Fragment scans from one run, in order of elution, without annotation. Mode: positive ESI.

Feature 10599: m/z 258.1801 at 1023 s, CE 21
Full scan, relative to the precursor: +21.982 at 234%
186.8676:3|196.0051:11
258.1785:100

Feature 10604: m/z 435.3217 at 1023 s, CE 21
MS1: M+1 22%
150.1859:78|152.9324:76
160.8239:88|209.1178:85
282.7870:100|349.2758:92
350.7554:87|409.2487:80

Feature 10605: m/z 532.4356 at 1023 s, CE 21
64.9772:33|69.0522:35
80.0870:32|87.9323:33
134.8445:31|142.1227:100
255.0629:29|490.3461:34

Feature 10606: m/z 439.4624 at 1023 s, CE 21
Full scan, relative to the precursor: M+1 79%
59.9033:58|174.2243:63
202.0655:100

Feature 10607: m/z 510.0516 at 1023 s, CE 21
74.8989:96|106.1449:100
149.1677:91|172.0335:93

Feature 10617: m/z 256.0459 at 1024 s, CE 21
125.1071:10|157.0793:8
174.1058:7|194.0092:69
256.0461:100

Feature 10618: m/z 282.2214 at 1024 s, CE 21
106.1288:5|251.9610:4
282.2215:100

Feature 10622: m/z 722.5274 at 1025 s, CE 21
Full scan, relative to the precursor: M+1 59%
101.0108:2|127.9174:3
177.1947:3|255.9097:3
311.7261:3|374.2175:3
420.0143:2|495.2674:8
551.3282:22|580.8987:2
607.3902:32|663.4526:37
722.5264:100

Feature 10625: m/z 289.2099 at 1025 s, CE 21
88.1121:100|110.0719:20
138.0274:17|178.0190:18
205.9573:20

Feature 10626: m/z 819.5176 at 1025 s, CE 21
128.1160:52|156.1746:100
196.8667:66|214.2712:63
241.1185:55|253.2039:62
267.3254:64|735.0707:56

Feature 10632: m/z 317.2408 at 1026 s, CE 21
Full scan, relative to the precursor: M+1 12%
53.0169:7|79.9106:8
102.1276:100|106.0304:7
117.0970:8|118.8515:7
141.1729:9|230.2432:7
243.9644:7

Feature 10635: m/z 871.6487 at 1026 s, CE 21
148.1378:12|209.2011:100
303.0332:10|701.3505:10
788.9105:13

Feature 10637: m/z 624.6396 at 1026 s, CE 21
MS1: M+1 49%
88.1121:100|109.0626:14
158.9641:17|183.9169:17
193.0543:18|216.9147:14
253.8130:14|370.1237:14
513.2558:21|566.5677:25

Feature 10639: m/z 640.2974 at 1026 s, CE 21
77.0874:18|102.1277:100
140.8940:18|202.0657:24
363.9233:18

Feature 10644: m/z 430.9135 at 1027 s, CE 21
51.9624:4|60.0809:11
64.9774:15|76.9724:4
98.9841:5|158.9640:100
211.2489:4|304.1674:4
430.9137:18

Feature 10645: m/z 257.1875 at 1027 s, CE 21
126.1107:2|128.9164:1
195.0125:2|196.0051:1
219.7739:1|257.1875:100

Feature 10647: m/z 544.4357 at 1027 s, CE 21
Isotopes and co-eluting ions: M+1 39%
66.9158:57|75.9100:62
104.9067:58|227.0840:100
239.9609:67|335.7574:60
344.7202:64|376.1346:58

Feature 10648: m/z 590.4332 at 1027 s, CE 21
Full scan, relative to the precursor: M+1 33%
75.9494:16|102.1277:100
215.0958:15|298.8336:16
590.4329:26

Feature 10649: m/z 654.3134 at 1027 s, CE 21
81.9093:20|85.0320:19
88.0482:20|88.1123:100
311.0068:23

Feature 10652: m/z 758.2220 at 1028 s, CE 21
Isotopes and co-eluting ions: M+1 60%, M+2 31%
149.0447:6|221.0845:7
225.0427:6|235.1857:3
239.0947:7|263.8995:3
281.0511:13|299.0614:25
341.0173:10|344.9762:5
355.0695:12|359.0285:13
415.0363:12|429.0886:16
450.6982:3|503.1059:13
758.2210:100

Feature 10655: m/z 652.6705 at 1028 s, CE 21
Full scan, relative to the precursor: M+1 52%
88.1120:100|106.0186:7
109.9671:8|224.2480:9
279.0742:8|533.2859:8
565.5646:11|600.8334:9
635.1890:7|652.6708:26

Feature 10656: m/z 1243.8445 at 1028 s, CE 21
366.1468:71|434.0680:77
445.3422:100|454.2461:78
566.2083:89|617.6793:91
629.8314:84|712.3530:82
914.2787:97|940.2373:89
1034.7783:86|1113.1276:95

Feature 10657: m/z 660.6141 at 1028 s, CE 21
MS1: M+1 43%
83.0057:39|149.9751:36
168.0773:30|175.8528:30
183.0867:34|185.9321:33
352.4330:36|466.0847:34
554.7997:37|566.9332:36
643.5848:100

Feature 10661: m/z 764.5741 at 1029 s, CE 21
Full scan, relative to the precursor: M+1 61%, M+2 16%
102.1277:100|764.5742:38

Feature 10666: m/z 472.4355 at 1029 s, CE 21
93.9358:37|97.0539:41
102.1278:100|110.0180:37
112.8681:36

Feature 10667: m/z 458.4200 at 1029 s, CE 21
50.4309:75|58.3969:87
69.1650:80|77.5091:73
87.1810:100|93.1418:67
114.2868:73|116.5988:76
119.0734:81|137.2736:81
273.7509:85|383.7148:80

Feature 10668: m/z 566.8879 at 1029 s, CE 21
127.9406:45|137.0591:47
158.9641:99|169.8337:51
193.9328:43|214.1048:48
282.2798:92|282.2976:86
283.2829:99|299.3055:84
300.3074:58|309.3257:59
310.3107:100|311.3141:100
327.3369:65|328.3410:80
346.3867:43|498.0520:48

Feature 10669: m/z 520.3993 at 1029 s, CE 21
102.1280:100|104.9674:50
131.8923:49|240.1168:56
398.7875:58

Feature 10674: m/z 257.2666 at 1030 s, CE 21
59.9331:1|139.9213:1
157.0796:1|195.0126:3
196.0052:1|243.9193:1
257.2668:100

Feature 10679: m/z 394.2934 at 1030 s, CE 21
50.9796:27|72.0889:29
89.9973:29|101.9300:29
125.9187:25|149.0236:35
150.0272:35|151.0282:39
194.8815:29|197.0939:30
209.1174:100|394.2980:49

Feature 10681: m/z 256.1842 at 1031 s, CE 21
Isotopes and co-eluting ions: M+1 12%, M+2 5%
125.1073:1|157.0793:1
194.0093:5|256.1840:100

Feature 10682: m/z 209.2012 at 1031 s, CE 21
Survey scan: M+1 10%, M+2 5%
149.0233:4|167.0340:1
203.0849:1|209.2010:100

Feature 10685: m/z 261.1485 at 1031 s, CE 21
185.1183:100

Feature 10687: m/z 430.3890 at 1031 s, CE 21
60.0808:16|64.9774:11
158.9640:100|274.7602:6
294.3208:5|360.0290:7
430.3901:14

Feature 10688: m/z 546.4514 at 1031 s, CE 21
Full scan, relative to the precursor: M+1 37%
90.1197:51|122.9303:59
156.1383:100|315.2605:50
334.4032:51|467.2604:46
472.8336:50|506.9225:48
510.5276:57

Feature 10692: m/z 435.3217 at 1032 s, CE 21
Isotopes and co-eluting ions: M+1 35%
52.9143:25|58.9623:25
90.9000:30|113.1307:22
150.8228:30|405.2323:22
435.3248:100

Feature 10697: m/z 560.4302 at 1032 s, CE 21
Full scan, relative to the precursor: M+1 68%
64.9773:69|170.1546:100
354.9291:75

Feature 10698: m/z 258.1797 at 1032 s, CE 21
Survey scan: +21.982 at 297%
196.0051:8|202.0595:4
258.1787:100

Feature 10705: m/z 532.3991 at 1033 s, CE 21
66.9635:27|73.8851:25
83.8663:24|142.1226:100
158.9349:28|197.9801:30

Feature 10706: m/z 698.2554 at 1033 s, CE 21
158.9216:24|165.1107:23
221.0845:51|225.0435:21
239.0950:33|239.7694:20
262.1762:20|295.1045:34
369.1219:22|393.7806:20
502.2389:20|588.6743:22
613.2413:20|698.2590:100

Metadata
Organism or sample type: Homo sapiens; human cytomegalovirus
Instrument: Thermo Orbitrap Exploris 240
Study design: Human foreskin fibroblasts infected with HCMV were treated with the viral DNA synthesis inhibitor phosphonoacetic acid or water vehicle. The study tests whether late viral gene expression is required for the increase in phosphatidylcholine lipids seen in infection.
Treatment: HCMV infection with vehicle (water)
Strain: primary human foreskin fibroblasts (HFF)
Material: cultured primary fibroblast cells
Method: positive mode, reversed phase C18
Time: 72 hours post infection
Dataset: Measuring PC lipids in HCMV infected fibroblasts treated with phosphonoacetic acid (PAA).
